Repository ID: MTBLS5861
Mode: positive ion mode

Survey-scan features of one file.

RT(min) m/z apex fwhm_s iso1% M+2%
13.22 606.5854 4.9e4 15 - -
13.22 714.6747 3.8e4 10 52 -
13.22 724.6501 3.1e4 18 54 -
13.22 753.6212 3.0e4 12 - -
13.22 662.6255 2.3e4 10 - -
13.25 656.6931 1.6e5 10 34 -
13.25 656.7836 1.5e5 7 - -
13.25 656.7276 8.5e4 10 50 -
13.25 816.6519 4.8e4 12 - -
13.25 746.7064 4.7e4 12 58 -
13.25 988.7269 4.6e4 10 55 -
13.25 765.4615 4.1e4 15 52 -
13.25 704.6202 2.7e4 12 57 -
13.25 754.6146 2.5e4 12 60 -
13.25 894.6635 2.4e4 12 63 -
13.25 656.8452 2.3e4 7 - -
13.27 869.5622 1.3e5 12 63 -
13.27 1030.7366 1.1e5 26 59 22
13.27 489.4714 1.1e5 10 35 -
13.27 591.2635 7.0e4 10 41 -
13.27 554.5542 3.5e4 12 45 -
13.27 609.2740 3.3e4 15 41 -
13.27 682.7108 3.1e4 10 - -
13.27 748.5914 2.9e4 10 - -
13.27 844.6888 2.5e4 17 - -
13.27 608.5819 2.5e4 8 - -
13.30 849.7101 1.6e5 10 54 22
13.30 385.3335 1.2e5 8 26 -
13.30 357.3021 1.1e5 8 25 -
13.30 1066.8061 7.3e4 13 66 26
13.30 650.6117 5.8e4 10 53 -
13.30 488.4855 5.0e4 13 - -
13.30 632.5072 5.0e4 12 - -
13.30 842.6687 4.4e4 13 56 -
13.30 751.6269 4.0e4 18 59 -
13.30 524.5069 4.0e4 13 41 -
13.30 590.5181 3.6e4 10 58 -
13.30 632.6024 2.5e4 21 - -
13.30 549.5624 2.3e4 12 52 -
13.33 1187.8755 1.3e5 10 80 -
